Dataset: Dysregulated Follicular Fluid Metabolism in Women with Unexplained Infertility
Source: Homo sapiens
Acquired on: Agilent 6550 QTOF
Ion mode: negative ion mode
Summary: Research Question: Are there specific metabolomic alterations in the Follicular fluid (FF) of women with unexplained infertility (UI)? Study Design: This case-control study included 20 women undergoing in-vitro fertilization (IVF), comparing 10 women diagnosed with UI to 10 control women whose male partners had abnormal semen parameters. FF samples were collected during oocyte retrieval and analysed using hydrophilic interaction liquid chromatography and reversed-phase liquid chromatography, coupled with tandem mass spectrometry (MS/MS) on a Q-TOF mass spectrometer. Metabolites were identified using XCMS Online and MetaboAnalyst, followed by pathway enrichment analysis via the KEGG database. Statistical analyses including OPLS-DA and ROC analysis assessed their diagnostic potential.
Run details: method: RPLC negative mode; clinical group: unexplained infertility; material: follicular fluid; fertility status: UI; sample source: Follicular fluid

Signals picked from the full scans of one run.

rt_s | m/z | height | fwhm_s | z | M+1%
1206 | 194.8778 | 3.9e2 | 13 | - | -
1206 | 212.8358 | 3.5e2 | 17 | - | -
1207 | 158.9167 | 8.9e2 | 27 | - | -
1207 | 192.9837 | 8.1e2 | 22 | - | -
1207 | 263.8465 | 7.9e2 | 30 | - | -
1207 | 178.9536 | 5.3e2 | 11 | - | -
1207 | 190.8879 | 4.7e2 | 17 | - | -
1207 | 206.8182 | 3.9e2 | 7 | - | -
1207 | 254.7660 | 3.8e2 | 16 | - | -
1208 | 204.9851 | 8.3e2 | 56 | - | -
1208 | 315.8280 | 5.3e2 | 72 | - | -
1208 | 180.8554 | 4.6e2 | 13 | - | -
1208 | 256.9466 | 4.3e2 | 19 | - | -
1209 | 268.9099 | 4.8e2 | 15 | - | -
1209 | 212.9670 | 4.2e2 | 23 | - | -
1209 | 196.9805 | 3.9e2 | 15 | - | -
1209 | 173.8380 | 3.4e2 | 12 | - | -
1210 | 222.8380 | 7.1e2 | 12 | - | -
1210 | 216.9875 | 7.0e2 | 6 | - | -
1210 | 142.9881 | 4.7e2 | 17 | - | -
1210 | 200.9526 | 4.3e2 | 5 | - | -
1210 | 146.0220 | 2.9e2 | 7 | - | -
1212 | 331.9137 | 8.1e2 | 100 | - | -
1212 | 204.8208 | 6.8e2 | 41 | - | -
1212 | 230.9826 | 6.8e2 | 113 | - | -
1212 | 114.9312 | 4.7e2 | 15 | - | -
1212 | 229.8691 | 4.3e2 | 11 | - | -
1212 | 166.9889 | 4.3e2 | 13 | - | -
1212 | 228.9849 | 4.0e2 | 14 | - | -
1212 | 191.8132 | 4.0e2 | 5 | - | -
1212 | 296.9928 | 3.7e2 | 10 | - | -
1212 | 240.9902 | 3.7e2 | 7 | - | -
1212 | 208.8402 | 3.5e2 | 13 | - | -
1213 | 180.9706 | 1.4e3 | 9 | - | -
1213 | 168.9875 | 5.5e2 | 33 | - | -
1213 | 279.8508 | 5.4e2 | 68 | - | -
1213 | 216.9188 | 5.4e2 | 23 | - | -
1213 | 281.2434 | 5.1e2 | 35 | - | -
1213 | 148.9453 | 5.0e2 | 19 | - | -
1213 | 124.8877 | 3.6e2 | 43 | - | -
1214 | 180.9751 | 1.2e3 | 8 | - | -
1214 | 280.9337 | 9.0e2 | 25 | - | -
1214 | 268.9057 | 6.1e2 | 12 | - | -
1214 | 220.9771 | 4.8e2 | 13 | - | -
1215 | 220.9804 | 6.3e2 | 23 | - | -
1215 | 202.7963 | 5.7e2 | 4 | - | -
1215 | 256.9988 | 3.7e2 | 6 | - | -
1216 | 220.8416 | 1.2e3 | 146 | - | -
1216 | 154.9436 | 1.2e3 | 13 | - | -
1216 | 310.9105 | 3.8e2 | 7 | - | -
1217 | 160.9124 | 9.7e2 | 10 | - | -
1217 | 162.0135 | 6.3e2 | 8 | - | -
1217 | 171.0156 | 5.0e2 | 9 | - | -
1218 | 236.9274 | 5.1e2 | 6 | - | -
1218 | 178.9548 | 4.7e2 | 17 | - | -
1218 | 278.9342 | 4.0e2 | 16 | - | -
1219 | 270.7934 | 8.2e2 | 26 | - | -
1219 | 194.9839 | 5.2e2 | 36 | - | -
1219 | 200.9524 | 5.0e2 | 35 | - | -
1219 | 142.9896 | 4.4e2 | 21 | - | -
1219 | 128.9930 | 3.7e2 | 16 | - | -
1220 | 218.9840 | 6.4e2 | 15 | - | -
1220 | 135.8939 | 6.0e2 | 27 | - | -
1220 | 236.9898 | 5.2e2 | 8 | - | -
1220 | 206.9833 | 4.7e2 | 14 | - | -
1220 | 208.9795 | 3.3e2 | 9 | - | -
1221 | 256.8200 | 5.5e2 | 8 | - | -
1221 | 181.8341 | 3.8e2 | 16 | - | -
1221 | 279.2256 | 3.2e2 | 8 | - | -
1221 | 286.9852 | 3.1e2 | 12 | - | -
1222 | 296.9040 | 7.8e2 | 36 | - | -
1222 | 187.8690 | 5.6e2 | 74 | - | -
1222 | 112.9187 | 3.1e2 | 12 | - | -
1224 | 266.7958 | 7.0e2 | 47 | - | -
1224 | 165.8351 | 4.9e2 | 10 | - | -
1225 | 178.9743 | 7.8e2 | 55 | - | -
1225 | 206.8178 | 5.4e2 | 8 | - | -
1225 | 340.9983 | 4.4e2 | 26 | - | -
1226 | 222.8397 | 8.6e2 | 68 | - | -
1226 | 160.9123 | 8.0e2 | 5 | - | -
1226 | 265.8442 | 5.4e2 | 34 | - | -
1226 | 254.7654 | 3.6e2 | 10 | - | -
1227 | 133.8835 | 4.7e2 | 45 | - | -
1227 | 238.8872 | 3.5e2 | 13 | - | -
1228 | 180.9701 | 1.2e3 | 21 | - | -
1228 | 256.8158 | 6.0e2 | 14 | - | -
1228 | 286.8737 | 5.3e2 | 19 | - | -
1228 | 310.9078 | 4.0e2 | 14 | - | -
1229 | 276.9871 | 5.5e2 | 11 | - | -
1229 | 300.9907 | 4.7e2 | 6 | - | -
1229 | 190.9921 | 4.7e2 | 15 | - | -
1229 | 171.0155 | 4.2e2 | 11 | - | -
1229 | 407.8945 | 4.1e2 | 10 | - | -
1230 | 126.8993 | 5.1e2 | 29 | - | -
1230 | 228.9538 | 4.9e2 | 11 | - | -
1230 | 202.7984 | 4.5e2 | 7 | - | -
1230 | 262.9911 | 4.5e2 | 8 | - | -
1230 | 158.9753 | 3.6e2 | 4 | - | -
1231 | 236.8944 | 4.9e2 | 40 | - | -
1231 | 230.9008 | 4.1e2 | 13 | - | -
1231 | 308.9939 | 3.9e2 | 8 | - | -
1232 | 186.8691 | 7.6e2 | 30 | - | -
1232 | 236.9236 | 5.5e2 | 19 | - | -
1232 | 281.2421 | 5.3e2 | 22 | - | -
1233 | 154.9467 | 1.5e3 | 35 | - | -
1233 | 256.9471 | 4.4e2 | 6 | - | -
1233 | 117.9255 | 4.2e2 | 8 | - | -
1233 | 208.8404 | 3.8e2 | 7 | - | -
1233 | 408.8920 | 3.0e2 | 18 | - | -
1235 | 114.9302 | 5.7e2 | 18 | - | -
1235 | 229.8686 | 3.8e2 | 9 | - | -
1235 | 288.8724 | 3.5e2 | 22 | - | -
1236 | 134.8626 | 1.1e3 | 48 | - | -
1236 | 262.7803 | 8.8e2 | 10 | - | -
1236 | 264.9858 | 5.6e2 | 26 | - | -
1236 | 261.8105 | 5.2e2 | 15 | - | -
1236 | 202.8243 | 4.6e2 | 30 | - | -
1237 | 154.9884 | 7.0e2 | 100 | - | -
1237 | 228.9593 | 5.3e2 | 17 | - | -
1237 | 260.9212 | 5.2e2 | 31 | - | -
1237 | 196.9396 | 4.5e2 | 28 | - | -
1237 | 299.0108 | 4.4e2 | 7 | - | -
1237 | 137.0206 | 3.6e2 | 23 | - | -
1238 | 158.8870 | 9.9e2 | 17 | - | -
1238 | 258.9960 | 6.3e2 | 18 | - | -
1238 | 312.9059 | 5.1e2 | 25 | - | -
1238 | 260.9257 | 4.8e2 | 9 | - | -
1238 | 192.8870 | 4.6e2 | 8 | - | -
1238 | 145.8801 | 3.3e2 | 9 | - | -
1238 | 334.9852 | 3.0e2 | 14 | - | -
1239 | 176.8328 | 8.7e2 | 60 | - | -
1239 | 176.9111 | 6.1e2 | 19 | - | -
1239 | 268.9052 | 4.9e2 | 7 | - | -
1239 | 200.9945 | 4.3e2 | 7 | - | -
1240 | 256.8181 | 7.0e2 | 24 | - | -
1240 | 171.0121 | 3.7e2 | 10 | - | -
1241 | 168.8306 | 9.7e2 | 131 | - | -
1241 | 296.9036 | 5.7e2 | 47 | - | -
1241 | 218.9827 | 5.7e2 | 22 | - | -
1241 | 103.9167 | 5.1e2 | 36 | - | -
1241 | 202.7989 | 4.8e2 | 10 | - | -
1241 | 142.9122 | 4.4e2 | 7 | - | -
1241 | 202.9914 | 3.5e2 | 9 | - | -
1242 | 232.9802 | 4.9e2 | 36 | - | -
1242 | 102.9536 | 3.5e2 | 14 | - | -
1242 | 314.9822 | 3.2e2 | 7 | - | -
1243 | 158.9164 | 8.7e2 | 35 | - | -
1243 | 222.8375 | 6.1e2 | 23 | - | -
1243 | 276.9881 | 4.5e2 | 8 | - | -
1243 | 286.8746 | 4.1e2 | 8 | - | -
1243 | 279.2278 | 3.3e2 | 25 | - | -
1244 | 112.9028 | 7.4e2 | 26 | - | -
1244 | 162.9967 | 7.1e2 | 101 | - | -
1244 | 212.8878 | 6.6e2 | 31 | - | -
1244 | 278.9353 | 5.0e2 | 11 | - | -
1244 | 258.7594 | 4.6e2 | 31 | - | -
1244 | 181.8927 | 3.7e2 | 17 | - | -
1245 | 258.9168 | 1.2e3 | 7 | - | -
1245 | 280.9317 | 8.3e2 | 12 | - | -
1245 | 260.7819 | 7.9e2 | 41 | - | -
1245 | 159.8420 | 7.8e2 | 60 | - | -
1245 | 254.7649 | 6.7e2 | 18 | - | -
1245 | 254.9826 | 6.3e2 | 19 | - | -
1245 | 252.8953 | 4.9e2 | 29 | - | -
1245 | 169.0073 | 4.1e2 | 7 | - | -
1245 | 326.9822 | 4.1e2 | 17 | - | -
1245 | 358.9901 | 4.1e2 | 18 | - | -
1245 | 144.9880 | 3.9e2 | 7 | - | -
1245 | 128.9935 | 3.8e2 | 17 | - | -
1247 | 280.9783 | 6.3e2 | 19 | - | -
1247 | 142.9906 | 4.6e2 | 11 | - | -
1247 | 197.0007 | 4.6e2 | 15 | - | -
1247 | 256.9455 | 3.2e2 | 6 | - | -
1248 | 218.9260 | 9.6e2 | 61 | - | -
1248 | 340.9968 | 5.3e2 | 5 | - | -
1248 | 202.9146 | 5.2e2 | 16 | - | -
1248 | 296.9453 | 5.2e2 | 79 | - | -
1248 | 270.8602 | 4.3e2 | 15 | - | -
1249 | 196.9380 | 4.1e2 | 21 | - | -
1249 | 178.8532 | 2.8e2 | 6 | - | -
1250 | 190.8879 | 5.0e2 | 54 | - | -
1250 | 168.9873 | 4.4e2 | 22 | - | -
1250 | 317.8264 | 3.3e2 | 7 | - | -
1251 | 196.9819 | 3.9e2 | 8 | - | -
1251 | 230.8470 | 3.1e2 | 5 | - | -
1252 | 194.9243 | 9.7e2 | 20 | - | -
1252 | 228.9857 | 6.3e2 | 6 | - | -
1252 | 320.7375 | 3.6e2 | 28 | - | -
1252 | 304.9788 | 2.7e2 | 8 | - | -
1253 | 346.8832 | 1.3e3 | 25 | - | -
1253 | 228.9556 | 5.2e2 | 12 | - | -
1253 | 268.9808 | 4.8e2 | 8 | - | -
1253 | 210.8391 | 4.6e2 | 8 | - | -
1254 | 265.8455 | 5.3e2 | 14 | - | -
1254 | 144.9426 | 5.0e2 | 34 | - | -
1254 | 124.8874 | 4.2e2 | 28 | - | -
1254 | 276.9274 | 3.9e2 | 12 | - | -
1254 | 274.9879 | 3.8e2 | 8 | - | -
1255 | 180.9853 | 9.6e2 | 36 | - | -
1255 | 214.9206 | 7.1e2 | 44 | - | -
